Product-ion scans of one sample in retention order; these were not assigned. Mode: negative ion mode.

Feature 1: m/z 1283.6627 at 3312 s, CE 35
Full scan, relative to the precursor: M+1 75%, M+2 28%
# MZ  norm. int.
560.468  3
721.493  5
836.597  5
1054.695  5
1062.687  13
1150.591  6
1168.599  100
1265.515  59

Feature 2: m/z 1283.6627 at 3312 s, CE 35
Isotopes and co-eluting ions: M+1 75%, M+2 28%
# MZ  norm. int.
690.484  4
721.447  7
836.467  7
837.463  4
1054.531  9
1055.656  5
1062.587  12
1063.651  7
1150.629  5
1151.693  3
1168.622  100
1169.665  49
1265.576  56
1266.578  32

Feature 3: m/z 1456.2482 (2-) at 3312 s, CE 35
# MZ  norm. int.
1357.675  7
1363.537  7
1372.559  28
1379.550  9
1385.556  11
1394.555  100
1407.473  4
1416.485  91
1425.531  20
1438.562  14

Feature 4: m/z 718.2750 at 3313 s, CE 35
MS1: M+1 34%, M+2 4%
# MZ  norm. int.
614.454  6
638.330  100
656.330  4
682.288  8
700.280  9

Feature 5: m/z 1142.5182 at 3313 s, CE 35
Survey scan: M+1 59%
# MZ  norm. int.
511.423  11
620.453  15
630.518  9
638.446  10
744.410  100
771.476  47
862.395  3
884.440  10
890.468  10
903.602  3
947.511  8
1009.566  9
1036.629  6
1053.485  8

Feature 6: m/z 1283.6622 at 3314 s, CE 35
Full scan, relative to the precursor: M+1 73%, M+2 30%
# MZ  norm. int.
560.368  4
721.405  6
836.468  7
1054.453  10
1055.563  4
1062.563  10
1063.727  6
1150.618  7
1168.644  100
1169.579  55
1265.583  67
1266.580  30

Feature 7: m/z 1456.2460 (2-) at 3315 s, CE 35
# MZ  norm. int.
1357.582  9
1363.592  7
1372.630  25
1379.552  8
1385.612  11
1394.535  100
1407.569  4
1416.533  84
1425.565  18
1438.581  14

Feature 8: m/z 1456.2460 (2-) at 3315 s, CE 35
# MZ  norm. int.
768.140  10
1345.873  11
1357.331  11
1363.294  15
1372.290  17
1385.366  18
1387.912  15
1393.960  21
1416.280  64
1425.359  29
1438.153  100
1440.657  10
1919.536  12
1990.424  25

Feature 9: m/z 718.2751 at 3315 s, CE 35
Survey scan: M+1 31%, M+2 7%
# MZ  norm. int.
614.433  6
638.303  100
656.311  4
682.375  7
700.121  9

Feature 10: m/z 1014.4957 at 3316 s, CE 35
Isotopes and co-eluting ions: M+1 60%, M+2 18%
# MZ  norm. int.
374.246  13
489.329  7
524.432  3
638.379  17
639.415  4
715.458  5
733.527  29
804.549  8
805.554  14
849.450  27
952.517  6
996.477  100

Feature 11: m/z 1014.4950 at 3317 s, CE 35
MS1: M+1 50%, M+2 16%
# MZ  norm. int.
374.226  10
489.326  6
620.310  3
638.406  14
639.376  4
715.451  6
733.444  24
804.573  5
805.479  11
849.455  28
952.521  6
996.474  100

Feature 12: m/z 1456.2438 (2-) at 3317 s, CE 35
# MZ  norm. int.
1327.771  7
1331.615  11
1357.261  5
1363.226  9
1372.205  8
1375.702  6
1394.170  45
1401.993  6
1416.297  46
1424.384  12
1433.440  12
1438.014  100
1697.719  6
1932.762  5

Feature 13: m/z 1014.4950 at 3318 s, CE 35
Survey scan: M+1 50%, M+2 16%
# MZ  norm. int.
374.261  12
489.304  9
638.449  18
639.455  13
715.478  6
733.471  24
734.450  11
804.495  5
805.490  16
806.536  5
849.400  28
850.509  12
996.506  100
997.480  54

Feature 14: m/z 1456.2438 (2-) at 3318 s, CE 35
# MZ  norm. int.
1357.897  7
1363.651  4
1372.832  18
1379.645  4
1385.830  10
1394.816  100
1407.795  4
1416.831  84
1425.703  15
1426.393  4
1438.871  12

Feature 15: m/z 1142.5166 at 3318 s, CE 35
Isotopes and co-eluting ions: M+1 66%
# MZ  norm. int.
511.370  20
620.419  15
630.457  10
638.499  9
744.488  100
771.416  58
862.396  3
884.552  8
890.421  13
947.454  4
1009.556  7
1036.498  9
1053.359  10

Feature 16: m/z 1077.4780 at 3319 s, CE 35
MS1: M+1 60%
# MZ  norm. int.
903.519  6
973.554  4
979.553  5
997.473  89
1015.575  5
1017.352  4
1041.465  4
1059.336  100

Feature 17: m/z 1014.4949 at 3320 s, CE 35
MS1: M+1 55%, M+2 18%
# MZ  norm. int.
374.285  10
489.259  7
638.419  15
639.454  5
715.405  6
733.465  23
804.560  5
805.477  12
849.476  26
952.586  3
996.460  100

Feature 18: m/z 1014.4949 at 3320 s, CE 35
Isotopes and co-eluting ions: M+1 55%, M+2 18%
# MZ  norm. int.
374.230  14
489.354  9
638.403  17
639.398  9
733.412  29
734.500  14
804.584  6
805.471  12
806.448  7
849.435  31
850.434  14
952.620  5
996.519  100
997.575  63

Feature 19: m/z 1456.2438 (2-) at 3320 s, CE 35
# MZ  norm. int.
1216.809  41
1345.707  43
1357.322  50
1394.171  65
1411.618  52
1416.117  100
1425.437  51
1433.544  47
1434.193  44
1437.457  53
1438.161  91
1438.898  52
1946.118  35
1964.907  32

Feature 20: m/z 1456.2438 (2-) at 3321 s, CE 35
# MZ  norm. int.
1358.267  5
1363.937  4
1372.988  19
1379.928  10
1385.999  7
1394.951  100
1407.815  4
1416.933  92
1425.945  19
1438.968  13

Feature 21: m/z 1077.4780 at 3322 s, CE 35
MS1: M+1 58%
# MZ  norm. int.
903.581  8
973.589  13
979.521  6
997.491  91
1015.551  7
1017.500  4
1041.395  6
1059.379  100

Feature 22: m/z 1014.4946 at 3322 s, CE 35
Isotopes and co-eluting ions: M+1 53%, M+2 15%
# MZ  norm. int.
374.243  14
489.444  9
638.442  24
639.443  16
733.426  30
734.473  17
804.470  6
805.458  18
806.445  7
849.381  36
850.463  17
953.596  5
996.469  100
997.507  79

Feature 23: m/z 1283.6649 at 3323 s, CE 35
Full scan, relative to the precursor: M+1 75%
# MZ  norm. int.
722.441  3
837.479  4
1055.557  6
1062.818  3
1063.656  9
1064.705  3
1151.627  6
1169.532  100
1170.619  29
1266.553  60
1267.567  20

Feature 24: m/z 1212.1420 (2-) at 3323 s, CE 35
# MZ  norm. int.
1168.315  60
1190.088  100
1190.715  32

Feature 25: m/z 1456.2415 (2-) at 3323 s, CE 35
# MZ  norm. int.
1357.234  8
1363.171  6
1372.116  24
1379.121  10
1385.126  11
1394.093  100
1407.128  4
1416.122  91
1425.141  22
1438.163  11
1997.334  8

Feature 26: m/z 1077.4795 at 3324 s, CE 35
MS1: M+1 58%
# MZ  norm. int.
903.539  12
973.508  15
979.502  6
997.569  96
1015.481  8
1041.429  5
1059.398  100

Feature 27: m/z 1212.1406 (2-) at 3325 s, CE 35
# MZ  norm. int.
1168.275  47
1190.207  100

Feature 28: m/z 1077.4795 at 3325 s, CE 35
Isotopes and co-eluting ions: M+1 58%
# MZ  norm. int.
903.521  11
904.653  4
973.542  16
974.504  6
979.463  5
997.484  80
998.531  36
1015.488  6
1041.424  4
1059.394  100
1060.398  43

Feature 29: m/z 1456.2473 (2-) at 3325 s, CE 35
# MZ  norm. int.
1357.209  4
1363.150  4
1372.158  23
1379.141  9
1385.173  10
1394.178  100
1407.301  3
1416.117  79
1425.135  16
1438.169  10

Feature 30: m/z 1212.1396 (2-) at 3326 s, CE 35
# MZ  norm. int.
1168.398  35
1190.364  100

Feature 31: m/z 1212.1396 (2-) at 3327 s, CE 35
# MZ  norm. int.
1168.303  50
1190.239  100

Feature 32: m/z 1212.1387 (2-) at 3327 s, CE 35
# MZ  norm. int.
1168.139  19
1168.752  25
1190.403  100

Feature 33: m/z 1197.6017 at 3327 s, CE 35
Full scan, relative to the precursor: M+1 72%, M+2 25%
# MZ  norm. int.
521.377  16
618.431  3
636.412  14
803.499  16
862.414  5
880.421  18
988.558  18
1032.565  14
1135.544  7
1179.625  100

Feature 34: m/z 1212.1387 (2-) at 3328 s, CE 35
# MZ  norm. int.
1168.095  50
1190.051  100

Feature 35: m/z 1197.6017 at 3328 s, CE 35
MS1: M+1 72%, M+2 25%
# MZ  norm. int.
521.323  21
636.424  17
803.482  22
804.509  8
880.477  27
881.669  9
988.621  16
1032.458  19
1033.480  8
1135.697  7
1168.716  15
1176.693  8
1179.604  100
1180.551  85

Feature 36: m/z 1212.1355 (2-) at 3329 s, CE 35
# MZ  norm. int.
1168.126  55
1190.042  100

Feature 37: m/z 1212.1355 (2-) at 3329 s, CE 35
# MZ  norm. int.
1168.459  45
1190.379  100

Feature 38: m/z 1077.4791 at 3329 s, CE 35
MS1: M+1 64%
# MZ  norm. int.
903.537  16
904.668  12
973.486  18
974.630  16
979.557  4
980.493  5
997.532  79
998.479  79
1015.498  8
1016.503  10
1041.412  5
1042.468  3
1059.382  94
1060.387  100

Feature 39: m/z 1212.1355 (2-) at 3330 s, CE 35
# MZ  norm. int.
1168.818  39
1190.784  100

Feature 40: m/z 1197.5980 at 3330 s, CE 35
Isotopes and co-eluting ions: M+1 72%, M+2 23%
# MZ  norm. int.
521.260  12
637.476  9
804.451  12
881.485  17
989.595  12
1033.566  10
1167.952  18
1168.653  16
1169.567  12
1174.931  12
1176.653  8
1177.281  18
1180.536  100
1181.563  39

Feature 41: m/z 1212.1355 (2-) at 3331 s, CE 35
# MZ  norm. int.
1168.106  47
1190.037  100

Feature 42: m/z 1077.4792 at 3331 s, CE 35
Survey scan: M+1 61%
# MZ  norm. int.
903.545  16
904.525  7
973.514  22
974.586  11
979.476  5
997.541  84
998.525  41
1015.463  8
1016.479  5
1041.438  4
1059.400  100
1060.409  55

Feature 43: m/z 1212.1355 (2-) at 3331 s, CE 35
# MZ  norm. int.
1168.829  41
1190.762  100

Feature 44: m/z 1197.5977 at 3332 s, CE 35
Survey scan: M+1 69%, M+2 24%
# MZ  norm. int.
521.348  8
522.386  8
637.392  8
804.469  12
881.462  14
989.498  11
1033.566  13
1168.416  24
1169.567  8
1174.902  8
1177.004  17
1180.530  100
1181.590  37
1183.893  10

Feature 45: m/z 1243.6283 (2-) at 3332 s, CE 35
# MZ  norm. int.
1104.288  56
1126.040  16
1126.724  4
1148.015  4
1150.534  3
1159.673  62
1181.593  100
1203.585  70
1212.533  10
1213.186  3
1221.597  4
1225.621  18

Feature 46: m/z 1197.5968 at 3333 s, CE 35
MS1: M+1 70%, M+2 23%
# MZ  norm. int.
521.308  9
522.344  9
636.456  6
637.460  7
804.496  13
881.516  14
989.642  12
1033.535  16
1168.529  21
1176.780  6
1177.469  9
1180.570  100
1181.579  35
1184.576  7

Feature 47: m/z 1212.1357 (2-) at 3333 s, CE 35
# MZ  norm. int.
1168.846  41
1190.792  100

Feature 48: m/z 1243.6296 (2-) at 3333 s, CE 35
# MZ  norm. int.
1104.106  40
1104.738  13
1126.035  13
1126.670  7
1150.534  5
1159.680  66
1172.752  5
1181.666  100
1203.631  66
1212.748  14
1221.565  4
1225.793  25

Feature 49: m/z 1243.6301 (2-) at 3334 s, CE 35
# MZ  norm. int.
1095.757  4
1104.444  59
1126.367  23
1148.188  3
1150.838  4
1159.906  76
1181.837  100
1182.555  6
1203.851  75
1212.898  14
1221.943  4
1225.960  21

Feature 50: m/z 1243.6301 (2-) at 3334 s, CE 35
# MZ  norm. int.
1104.047  6
1159.522  4
1181.596  17
1203.505  8
1992.558  100

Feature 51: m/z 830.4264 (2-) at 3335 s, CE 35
# MZ  norm. int.
808.508  100

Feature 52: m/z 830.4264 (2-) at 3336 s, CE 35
# MZ  norm. int.
808.625  100

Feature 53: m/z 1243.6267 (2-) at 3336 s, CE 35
# MZ  norm. int.
1095.466  5
1104.121  38
1104.783  11
1117.502  4
1126.257  19
1159.724  63
1172.785  4
1181.654  100
1203.680  56
1212.739  17
1225.831  18

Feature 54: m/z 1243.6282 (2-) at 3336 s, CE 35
# MZ  norm. int.
1095.517  4
1104.144  22
1104.795  34
1126.348  22
1148.034  4
1159.542  25
1160.148  41
1172.729  5
1181.826  100
1182.540  5
1203.872  85
1212.781  14
1221.851  3
1226.057  23

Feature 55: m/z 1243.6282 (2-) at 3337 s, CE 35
# MZ  norm. int.
707.305  9
759.040  11
773.645  6
1104.171  71
1159.426  100
1181.464  97
1203.533  87
1212.615  26
1214.964  9
1221.725  18
1225.493  13
1550.477  9
1900.891  17
1998.089  10

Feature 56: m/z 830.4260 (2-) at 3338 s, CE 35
# MZ  norm. int.
808.503  100

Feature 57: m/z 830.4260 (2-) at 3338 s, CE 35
# MZ  norm. int.
808.634  100

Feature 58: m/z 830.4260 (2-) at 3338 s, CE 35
# MZ  norm. int.
808.696  100

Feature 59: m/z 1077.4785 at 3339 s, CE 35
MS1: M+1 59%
# MZ  norm. int.
904.576  13
905.594  10
974.419  24
975.491  16
980.399  4
997.673  8
998.562  81
999.507  60
1016.460  11
1017.539  7
1042.388  5
1043.363  4
1060.410  100
1061.385  82

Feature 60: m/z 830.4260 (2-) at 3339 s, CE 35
# MZ  norm. int.
809.307  100

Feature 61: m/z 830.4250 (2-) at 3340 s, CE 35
# MZ  norm. int.
808.518  100

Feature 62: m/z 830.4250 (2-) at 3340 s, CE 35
# MZ  norm. int.
808.617  100

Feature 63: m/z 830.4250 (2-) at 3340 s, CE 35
# MZ  norm. int.
808.717  100

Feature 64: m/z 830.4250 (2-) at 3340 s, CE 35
# MZ  norm. int.
809.242  100

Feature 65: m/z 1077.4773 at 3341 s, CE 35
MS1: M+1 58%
# MZ  norm. int.
904.552  15
973.856  3
974.552  20
975.605  4
980.488  5
998.440  86
999.513  21
1016.478  8
1042.419  4
1060.398  100
1061.500  28

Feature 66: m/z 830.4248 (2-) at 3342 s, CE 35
# MZ  norm. int.
808.750  100

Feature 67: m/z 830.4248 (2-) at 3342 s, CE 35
# MZ  norm. int.
809.197  100

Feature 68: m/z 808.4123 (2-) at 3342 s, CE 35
# MZ  norm. int.
358.182  12
473.360  8
604.532  5
675.890  9
681.956  7
689.075  5
704.489  6
710.425  10
724.614  100
731.451  27
732.083  7
772.511  22
1015.345  7
1143.589  6

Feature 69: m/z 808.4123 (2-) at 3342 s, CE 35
# MZ  norm. int.
358.178  12
473.275  9
675.904  8
682.222  8
704.613  7
710.636  16
724.719  100
725.654  12
731.482  19
732.220  19
772.485  22
773.490  9
1015.323  7
1143.606  6

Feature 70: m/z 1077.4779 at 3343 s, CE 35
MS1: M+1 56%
# MZ  norm. int.
904.559  13
905.465  9
974.524  19
975.498  15
980.494  4
997.877  11
998.559  67
999.469  62
1016.530  10
1017.516  6
1042.376  5
1043.526  4
1060.386  100
1061.427  73

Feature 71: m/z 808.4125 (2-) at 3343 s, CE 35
# MZ  norm. int.
358.179  11
473.278  8
604.485  6
676.028  18
681.951  10
689.038  6
704.677  6
710.458  8
724.644  100
731.468  30
732.115  8
772.500  27
1015.415  7
1257.558  6

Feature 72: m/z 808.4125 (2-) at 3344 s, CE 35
# MZ  norm. int.
358.173  10
473.339  11
676.154  18
682.286  11
689.087  6
704.649  7
710.684  12
724.674  100
725.584  18
731.716  44
772.500  22
773.546  9
1015.360  6
1143.575  6

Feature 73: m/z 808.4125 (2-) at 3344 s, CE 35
# MZ  norm. int.
358.212  11
473.294  9
676.207  15
682.234  9
689.224  6
704.783  7
710.487  10
711.127  7
724.773  100
725.634  19
731.756  39
732.644  7
772.533  23
773.561  10

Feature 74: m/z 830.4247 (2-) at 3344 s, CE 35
# MZ  norm. int.
809.625  100

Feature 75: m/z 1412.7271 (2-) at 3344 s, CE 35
# MZ  norm. int.
1104.191  10
1315.741  6
1316.625  12
1328.796  100
1338.665  7
1350.715  59
1359.588  7
1372.753  22
1381.683  21
1390.836  48
1394.695  4

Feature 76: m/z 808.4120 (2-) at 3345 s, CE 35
# MZ  norm. int.
358.236  16
473.281  16
675.854  14
676.518  17
682.576  10
689.187  12
710.488  11
711.187  13
724.465  84
725.117  100
731.738  50
732.571  10
772.516  32
773.499  15

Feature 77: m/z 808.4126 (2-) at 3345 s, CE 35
# MZ  norm. int.
358.265  14
473.258  9
675.882  16
681.965  8
689.196  5
704.553  8
710.450  13
724.666  100
731.463  27
732.083  10
772.533  24
1015.338  6
1143.630  5
1257.620  5

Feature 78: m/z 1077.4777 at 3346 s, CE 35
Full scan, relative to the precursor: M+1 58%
# MZ  norm. int.
903.525  14
973.487  19
979.496  5
997.445  87
1015.575  9
1041.388  4
1059.373  100

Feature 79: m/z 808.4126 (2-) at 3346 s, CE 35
# MZ  norm. int.
358.162  12
473.361  8
676.243  15
682.218  9
710.665  11
711.697  5
724.721  100
725.678  25
731.703  34
732.634  10
772.470  21
773.559  7
1015.449  6
1143.522  5

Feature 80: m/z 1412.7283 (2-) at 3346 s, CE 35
# MZ  norm. int.
1104.337  13
1315.947  6
1316.870  10
1328.824  100
1338.709  7
1350.770  59
1359.852  6
1372.758  22
1381.831  20
1390.815  48
1394.951  4
1987.560  8

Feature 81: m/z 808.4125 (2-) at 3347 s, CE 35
# MZ  norm. int.
358.168  11
473.299  8
675.908  8
676.659  8
682.162  6
704.599  8
710.721  12
724.716  100
725.489  24
731.737  29
732.561  11
772.498  22
773.446  9
1015.386  5

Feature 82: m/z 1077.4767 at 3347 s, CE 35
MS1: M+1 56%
# MZ  norm. int.
903.513  13
973.472  24
979.574  5
997.481  100
1015.481  9
1041.531  3
1059.332  97

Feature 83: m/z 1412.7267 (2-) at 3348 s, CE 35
# MZ  norm. int.
1104.255  16
1303.549  3
1315.754  5
1316.781  14
1328.769  100
1338.851  8
1350.803  60
1359.832  6
1368.660  3
1372.769  22
1381.782  20
1390.748  50
1394.691  4

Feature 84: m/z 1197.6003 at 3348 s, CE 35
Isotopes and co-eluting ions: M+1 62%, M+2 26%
# MZ  norm. int.
521.359  15
636.475  15
803.461  17
862.457  5
880.556  18
988.452  16
1032.568  15
1135.746  7
1179.528  100

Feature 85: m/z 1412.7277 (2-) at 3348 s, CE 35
# MZ  norm. int.
1104.531  13
1316.356  9
1317.209  15
1329.136  100
1339.039  8
1351.041  58
1351.796  4
1360.122  9
1373.052  19
1382.175  22
1391.120  44
1395.021  4

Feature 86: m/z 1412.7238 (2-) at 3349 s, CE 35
# MZ  norm. int.
1104.478  14
1316.060  5
1317.086  18
1329.046  100
1329.766  9
1338.429  5
1339.136  7
1351.073  61
1351.702  6
1360.070  9
1373.042  21
1382.164  27
1391.144  52
1395.139  4

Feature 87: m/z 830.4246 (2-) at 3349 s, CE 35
# MZ  norm. int.
809.717  100

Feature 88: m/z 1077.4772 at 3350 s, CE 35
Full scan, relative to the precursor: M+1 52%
# MZ  norm. int.
903.524  12
973.521  18
979.490  5
997.535  99
1015.440  10
1041.645  4
1059.453  100

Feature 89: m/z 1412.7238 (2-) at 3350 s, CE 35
# MZ  norm. int.
1104.190  13
1315.761  3
1316.686  13
1319.662  5
1328.600  100
1338.708  7
1341.717  3
1350.693  50
1359.586  6
1372.565  22
1381.656  21
1390.628  46
1394.642  8

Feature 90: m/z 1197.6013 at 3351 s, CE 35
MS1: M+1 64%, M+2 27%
# MZ  norm. int.
521.287  17
618.376  7
636.450  13
803.463  15
862.631  5
880.498  19
951.452  4
988.651  16
1032.555  13
1135.652  10
1179.638  100

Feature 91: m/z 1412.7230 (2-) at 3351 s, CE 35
# MZ  norm. int.
1104.454  14
1316.153  5
1317.082  15
1328.457  4
1329.099  100
1338.261  6
1339.249  6
1350.581  14
1351.287  46
1360.218  6
1372.984  20
1382.010  21
1391.028  43
1395.125  4

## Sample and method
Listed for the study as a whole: food metagenome, blank sample
MS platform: LTQ-FT (Thermo Fisher Scientific)
Sample: food: Cheeses (processed); organism: food metagenome
Title: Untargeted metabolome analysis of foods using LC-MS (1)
